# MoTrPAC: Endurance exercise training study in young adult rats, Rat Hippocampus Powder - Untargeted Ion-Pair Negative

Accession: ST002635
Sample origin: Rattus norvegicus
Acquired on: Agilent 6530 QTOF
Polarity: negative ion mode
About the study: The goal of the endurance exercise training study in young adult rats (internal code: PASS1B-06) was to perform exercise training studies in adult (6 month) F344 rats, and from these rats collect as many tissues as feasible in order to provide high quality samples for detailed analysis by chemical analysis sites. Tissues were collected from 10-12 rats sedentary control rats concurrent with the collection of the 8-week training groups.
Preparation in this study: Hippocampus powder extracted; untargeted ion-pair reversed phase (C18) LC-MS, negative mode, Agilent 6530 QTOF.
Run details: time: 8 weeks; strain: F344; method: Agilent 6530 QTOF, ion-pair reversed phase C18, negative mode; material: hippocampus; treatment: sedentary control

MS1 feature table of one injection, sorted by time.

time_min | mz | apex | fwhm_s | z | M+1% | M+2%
13.43 | 449.149 | 1.3e3 | 4 | - | - | -
13.43 | 653.029 | 1.3e3 | 9 | - | - | -
13.43 | 940.031 | 1.2e3 | 11 | - | - | -
13.43 | 782.053 | 1.1e3 | 7 | - | - | -
13.43 | 842.065 | 1.1e3 | 8 | - | - | -
13.43 | 638.051 | 1.1e3 | 8 | - | - | -
13.43 | 941.090 | 1.0e3 | 5 | - | - | -
13.43 | 617.015 | 9.7e2 | 4 | - | - | -
13.45 | 627.032 | 1.8e3 | 19 | 1 | 53 | 107
13.45 | 657.037 | 1.7e3 | 29 | - | - | -
13.45 | 601.031 | 1.6e3 | 36 | - | - | -
13.45 | 595.022 | 1.4e3 | 18 | - | - | -
13.45 | 919.063 | 1.3e3 | 10 | - | - | -
13.45 | 872.044 | 9.6e2 | 8 | - | - | -
13.45 | 561.036 | 9.4e2 | 15 | - | - | -
13.45 | 557.030 | 9.2e2 | 15 | - | - | -
13.47 | 555.353 | 2.6e3 | 6 | 1 | 38 | -
13.47 | 749.041 | 2.2e3 | 29 | - | - | -
13.47 | 849.053 | 2.0e3 | 34 | - | - | -
13.47 | 861.057 | 1.9e3 | 45 | - | - | -
13.47 | 723.045 | 1.9e3 | 29 | - | - | -
13.47 | 699.038 | 1.9e3 | 32 | - | - | -
13.47 | 823.039 | 1.9e3 | 8 | - | - | -
13.47 | 953.044 | 1.9e3 | 62 | 1 | 33 | -
13.47 | 763.044 | 1.9e3 | 29 | - | - | -
13.47 | 869.054 | 1.7e3 | 22 | - | - | -
13.47 | 231.943 | 1.6e3 | 7 | - | - | -
13.47 | 897.052 | 1.5e3 | 20 | - | - | -
13.47 | 673.038 | 1.5e3 | 15 | - | - | -
13.47 | 601.023 | 1.4e3 | 31 | 1 | 50 | -
13.47 | 656.044 | 1.3e3 | 7 | - | - | -
13.47 | 458.240 | 1.3e3 | 10 | - | - | -
13.47 | 597.032 | 1.2e3 | 16 | - | - | -
13.47 | 623.017 | 1.2e3 | 27 | - | - | -
13.47 | 832.052 | 1.2e3 | 5 | - | - | -
13.47 | 672.042 | 1.1e3 | 16 | - | - | -
13.47 | 918.049 | 1.0e3 | 11 | - | - | -
13.47 | 668.035 | 9.2e2 | 6 | - | - | -
13.48 | 59.015 | 4.7e3 | 9 | - | - | -
13.48 | 759.039 | 2.5e3 | 9 | - | - | -
13.48 | 651.028 | 2.2e3 | 20 | 1 | 43 | -
13.48 | 749.055 | 2.2e3 | 8 | - | - | -
13.48 | 729.037 | 2.1e3 | 34 | - | - | -
13.48 | 883.055 | 2.1e3 | 11 | - | - | -
13.48 | 691.039 | 2.0e3 | 53 | - | - | -
13.48 | 783.051 | 2.0e3 | 20 | - | - | -
13.48 | 881.055 | 2.0e3 | 22 | - | - | -
13.48 | 855.044 | 1.6e3 | 22 | - | - | -
13.48 | 613.028 | 1.5e3 | 17 | - | - | -
13.48 | 925.063 | 1.5e3 | 18 | - | - | -
13.48 | 893.054 | 1.3e3 | 28 | - | - | -
13.48 | 718.030 | 1.2e3 | 12 | - | - | -
13.48 | 933.080 | 1.2e3 | 9 | - | - | -
13.48 | 579.019 | 1.1e3 | 5 | - | - | -
13.48 | 822.047 | 1.1e3 | 17 | - | - | -
13.48 | 971.061 | 1.1e3 | 21 | - | - | -
13.48 | 563.033 | 9.8e2 | 8 | - | - | -
13.50 | 797.049 | 2.7e3 | 41 | - | - | -
13.50 | 711.038 | 2.4e3 | 40 | 1 | 55 | -
13.50 | 807.048 | 2.3e3 | 41 | - | - | -
13.50 | 697.036 | 2.3e3 | 35 | - | - | -
13.50 | 663.032 | 2.2e3 | 30 | - | - | -
13.50 | 486.876 | 2.2e3 | 53 | - | - | -
13.50 | 705.044 | 2.2e3 | 29 | - | - | -
13.50 | 731.040 | 2.1e3 | 14 | - | - | -
13.50 | 799.042 | 2.1e3 | 18 | - | - | -
13.50 | 659.038 | 2.0e3 | 41 | 1 | 61 | -
13.50 | 681.031 | 2.0e3 | 23 | 1 | 55 | 106
13.50 | 743.045 | 2.0e3 | 36 | - | - | -
13.50 | 845.048 | 1.9e3 | 33 | - | - | -
13.50 | 647.034 | 1.9e3 | 31 | - | - | -
13.50 | 721.038 | 1.8e3 | 33 | - | - | -
13.50 | 587.023 | 1.5e3 | 12 | - | - | -
13.50 | 611.028 | 1.5e3 | 45 | - | - | -
13.50 | 648.036 | 1.3e3 | 23 | - | - | -
13.50 | 680.045 | 1.3e3 | 18 | - | - | -
13.50 | 929.055 | 1.3e3 | 9 | - | - | -
13.50 | 830.048 | 1.3e3 | 22 | - | - | -
13.50 | 951.061 | 1.2e3 | 24 | - | - | -
13.50 | 927.065 | 1.2e3 | 19 | - | - | -
13.50 | 728.041 | 1.1e3 | 20 | - | - | -
13.50 | 555.014 | 1.1e3 | 8 | - | - | -
13.50 | 563.020 | 1.1e3 | 8 | - | - | -
13.50 | 571.027 | 1.1e3 | 5 | - | - | -
13.50 | 804.050 | 1.1e3 | 12 | - | - | -
13.50 | 896.073 | 1.1e3 | 14 | - | - | -
13.50 | 585.029 | 1.0e3 | 9 | - | - | -
13.50 | 949.067 | 9.5e2 | 12 | - | - | -
13.52 | 805.048 | 2.5e3 | 46 | - | - | -
13.52 | 761.043 | 2.1e3 | 36 | - | - | -
13.52 | 675.031 | 2.1e3 | 38 | - | - | -
13.52 | 775.045 | 2.0e3 | 21 | - | - | -
13.52 | 841.043 | 1.9e3 | 28 | - | - | -
13.52 | 671.035 | 1.8e3 | 31 | - | - | -
13.52 | 885.055 | 1.7e3 | 21 | - | - | -
13.52 | 676.053 | 1.5e3 | 10 | - | - | -
13.52 | 903.052 | 1.4e3 | 29 | - | - | -
13.52 | 746.048 | 1.4e3 | 44 | - | - | -
13.52 | 919.046 | 1.4e3 | 11 | - | - | -
13.52 | 907.061 | 1.3e3 | 27 | - | - | -
